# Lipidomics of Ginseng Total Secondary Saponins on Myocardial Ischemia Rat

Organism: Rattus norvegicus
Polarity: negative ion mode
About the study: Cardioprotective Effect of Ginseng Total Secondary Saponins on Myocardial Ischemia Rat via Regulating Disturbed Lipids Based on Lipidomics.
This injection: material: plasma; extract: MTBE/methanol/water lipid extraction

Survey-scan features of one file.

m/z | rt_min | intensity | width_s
803.799 | 12.35 | 2.2e3 | 6
802.228 | 12.35 | 1.9e3 | 9
802.290 | 12.35 | 1.8e3 | 4
825.615 | 12.37 | 3.9e3 | 6
852.475 | 12.37 | 1.8e3 | 6
852.605 | 12.40 | 1.9e3 | 8
920.565 | 12.42 | 6.0e3 | 5
820.542 | 12.42 | 3.4e3 | 6
912.540 | 12.42 | 2.4e3 | 8
955.554 | 12.45 | 4.3e3 | 7
840.555 | 12.49 | 5.6e3 | 7
879.653 | 12.49 | 3.8e3 | 5
878.389 | 12.49 | 3.5e3 | 5
879.465 | 12.49 | 3.4e3 | 4
878.911 | 12.49 | 3.2e3 | 7
878.158 | 12.49 | 1.9e3 | 4
879.240 | 12.49 | 1.8e3 | 6
878.193 | 12.49 | 1.8e3 | 5
877.983 | 12.49 | 1.7e3 | 6
830.561 | 12.49 | 1.5e3 | 9
879.005 | 12.49 | 1.1e3 | 5
880.028 | 12.49 | 1.0e3 | 4
962.555 | 12.50 | 5.7e3 | 4
887.541 | 12.50 | 4.4e3 | 6
878.847 | 12.50 | 2.9e3 | 4
878.884 | 12.50 | 2.7e3 | 5
878.822 | 12.50 | 2.6e3 | 5
878.925 | 12.50 | 2.6e3 | 4
878.837 | 12.50 | 2.3e3 | 7
878.991 | 12.50 | 2.3e3 | 6
878.873 | 12.50 | 2.3e3 | 5
878.138 | 12.50 | 2.3e3 | 4
878.952 | 12.50 | 2.2e3 | 4
878.288 | 12.50 | 2.0e3 | 5
879.220 | 12.50 | 1.8e3 | 4
878.968 | 12.50 | 1.6e3 | 5
879.066 | 12.50 | 1.5e3 | 4
878.244 | 12.50 | 1.5e3 | 5
936.551 | 12.52 | 4.5e3 | 6
602.387 | 12.52 | 2.8e3 | 16
906.586 | 12.54 | 5.1e3 | 5
884.564 | 12.54 | 4.7e3 | 7
805.193 | 12.54 | 3.3e3 | 6
796.542 | 12.59 | 3.7e3 | 7
881.556 | 12.59 | 2.9e3 | 5
805.539 | 12.61 | 4.7e3 | 4
854.914 | 12.62 | 6.0e3 | 4
854.859 | 12.62 | 5.8e3 | 5
854.340 | 12.62 | 5.6e3 | 4
854.330 | 12.62 | 5.3e3 | 5
854.931 | 12.62 | 5.1e3 | 5
854.903 | 12.62 | 5.0e3 | 8
855.416 | 12.62 | 4.8e3 | 5
854.948 | 12.62 | 4.7e3 | 4
855.451 | 12.62 | 4.7e3 | 5
854.294 | 12.62 | 4.5e3 | 6
854.982 | 12.62 | 4.2e3 | 6
854.200 | 12.62 | 4.2e3 | 4
855.178 | 12.62 | 4.2e3 | 6
854.303 | 12.62 | 4.1e3 | 6
854.263 | 12.62 | 4.0e3 | 6
854.104 | 12.62 | 3.8e3 | 4
855.207 | 12.62 | 3.8e3 | 4
855.729 | 12.62 | 3.7e3 | 6
855.285 | 12.62 | 3.5e3 | 7
854.170 | 12.62 | 3.3e3 | 7
855.245 | 12.62 | 3.2e3 | 7
854.225 | 12.62 | 3.2e3 | 4
854.032 | 12.62 | 3.1e3 | 5
855.002 | 12.62 | 3.0e3 | 8
855.764 | 12.62 | 2.4e3 | 4
898.617 | 12.62 | 2.3e3 | 7
854.321 | 12.64 | 5.2e3 | 4
854.877 | 12.64 | 5.2e3 | 5
854.922 | 12.64 | 5.1e3 | 4
847.563 | 12.64 | 4.9e3 | 4
855.720 | 12.64 | 4.5e3 | 5
855.371 | 12.64 | 4.1e3 | 5
854.235 | 12.64 | 3.4e3 | 6
854.129 | 12.64 | 3.2e3 | 4
855.054 | 12.64 | 3.0e3 | 5
853.851 | 12.64 | 1.7e3 | 4
857.507 | 12.64 | 1.6e3 | 12
830.255 | 12.67 | 2.8e3 | 4
829.877 | 12.67 | 2.8e3 | 4
830.321 | 12.69 | 4.6e3 | 5
830.795 | 12.69 | 4.1e3 | 5
724.530 | 12.69 | 3.6e3 | 14
830.878 | 12.69 | 3.4e3 | 4
830.237 | 12.69 | 3.1e3 | 4
831.750 | 12.69 | 3.0e3 | 6
830.903 | 12.69 | 3.0e3 | 4
831.831 | 12.69 | 2.4e3 | 8
829.962 | 12.69 | 2.2e3 | 7
829.947 | 12.69 | 2.1e3 | 5
830.147 | 12.69 | 2.1e3 | 7
830.946 | 12.69 | 2.0e3 | 8
829.785 | 12.69 | 1.8e3 | 6
914.553 | 12.71 | 5.5e3 | 7
830.345 | 12.71 | 3.9e3 | 5
830.103 | 12.71 | 1.8e3 | 6
832.265 | 12.71 | 1.5e3 | 4
830.330 | 12.72 | 3.8e3 | 6
830.174 | 12.72 | 3.2e3 | 4
830.262 | 12.72 | 2.5e3 | 4
831.815 | 12.72 | 2.2e3 | 6
792.557 | 12.72 | 2.2e3 | 11
888.552 | 12.74 | 6.0e3 | 7
834.528 | 12.74 | 4.0e3 | 3
829.581 | 12.74 | 3.3e3 | 17
948.597 | 12.76 | 5.5e3 | 5
440.304 | 12.76 | 5.4e3 | 4
858.566 | 12.76 | 2.8e3 | 5
864.568 | 12.76 | 2.5e3 | 11
856.835 | 12.76 | 2.3e3 | 5
856.388 | 12.76 | 2.2e3 | 6
856.234 | 12.76 | 1.4e3 | 6
897.598 | 12.77 | 2.9e3 | 5
873.568 | 12.77 | 2.0e3 | 5
856.353 | 12.77 | 1.8e3 | 6
856.819 | 12.77 | 1.7e3 | 8
880.667 | 12.77 | 1.3e3 | 8
936.597 | 12.79 | 4.3e3 | 6
924.569 | 12.79 | 2.1e3 | 6
856.943 | 12.79 | 1.5e3 | 8
886.581 | 12.81 | 4.3e3 | 4
857.479 | 12.81 | 1.4e3 | 9
780.569 | 12.83 | 5.1e3 | 5
915.598 | 12.83 | 2.8e3 | 5
857.639 | 12.83 | 2.1e3 | 16
856.792 | 12.83 | 1.7e3 | 7
899.614 | 12.84 | 5.4e3 | 5
834.579 | 12.84 | 4.8e3 | 6
915.572 | 12.84 | 4.6e3 | 7
422.304 | 12.84 | 3.6e3 | 6
914.569 | 12.84 | 3.5e3 | 11
861.599 | 12.84 | 2.6e3 | 8
748.570 | 12.84 | 2.1e3 | 6
888.572 | 12.84 | 1.7e3 | 8
814.598 | 12.86 | 6.1e3 | 5
939.644 | 12.86 | 5.4e3 | 10
780.555 | 12.86 | 2.3e3 | 6
822.603 | 12.86 | 2.0e3 | 7
884.599 | 12.86 | 1.6e3 | 4
854.573 | 12.88 | 3.8e3 | 5
870.547 | 12.88 | 3.7e3 | 8
891.597 | 12.93 | 5.8e3 | 4
891.571 | 12.93 | 4.2e3 | 6
968.585 | 12.95 | 3.9e3 | 9
833.542 | 12.95 | 2.6e3 | 5
832.339 | 12.95 | 2.0e3 | 7
832.362 | 12.95 | 1.7e3 | 9
848.595 | 12.97 | 5.7e3 | 8
830.566 | 12.97 | 2.8e3 | 18
832.395 | 12.97 | 2.5e3 | 7
899.687 | 12.97 | 2.2e3 | 7
855.973 | 12.97 | 2.0e3 | 4
414.829 | 12.97 | 1.7e3 | 5
830.687 | 12.97 | 1.5e3 | 5
831.937 | 12.97 | 1.5e3 | 4
856.058 | 12.97 | 1.3e3 | 8
856.418 | 12.97 | 1.2e3 | 5
890.567 | 12.99 | 5.5e3 | 9
429.311 | 12.99 | 5.5e3 | 8
856.702 | 12.99 | 5.0e3 | 4
830.627 | 12.99 | 4.2e3 | 7
856.757 | 12.99 | 3.5e3 | 5
855.921 | 12.99 | 2.9e3 | 5
855.904 | 12.99 | 2.5e3 | 4
855.859 | 12.99 | 2.2e3 | 5
857.594 | 12.99 | 1.9e3 | 12
855.957 | 12.99 | 1.7e3 | 5
855.336 | 12.99 | 1.5e3 | 7
848.631 | 13.00 | 6.1e3 | 13
991.636 | 13.00 | 5.9e3 | 5
894.673 | 13.00 | 5.9e3 | 7
769.623 | 13.00 | 4.9e3 | 7
875.614 | 13.00 | 4.0e3 | 7
855.370 | 13.00 | 1.7e3 | 6
718.540 | 13.02 | 4.9e3 | 4
881.676 | 13.04 | 5.6e3 | 5
887.603 | 13.04 | 4.2e3 | 8
941.642 | 13.04 | 3.4e3 | 6
866.593 | 13.04 | 3.4e3 | 4
924.595 | 13.04 | 1.6e3 | 6
737.558 | 13.06 | 5.9e3 | 8
754.577 | 13.06 | 2.8e3 | 7
826.643 | 13.06 | 1.7e3 | 4
899.583 | 13.07 | 2.8e3 | 15
804.562 | 13.07 | 1.5e3 | 10
871.582 | 13.09 | 3.9e3 | 13
896.639 | 13.09 | 3.1e3 | 8
742.500 | 13.09 | 3.1e3 | 7
821.567 | 13.09 | 1.9e3 | 10
413.279 | 13.09 | 1.8e3 | 11
849.671 | 13.11 | 5.5e3 | 3
627.409 | 13.11 | 4.9e3 | 16
940.645 | 13.11 | 4.4e3 | 17
865.658 | 13.11 | 3.2e3 | 3
792.533 | 13.11 | 2.5e3 | 12
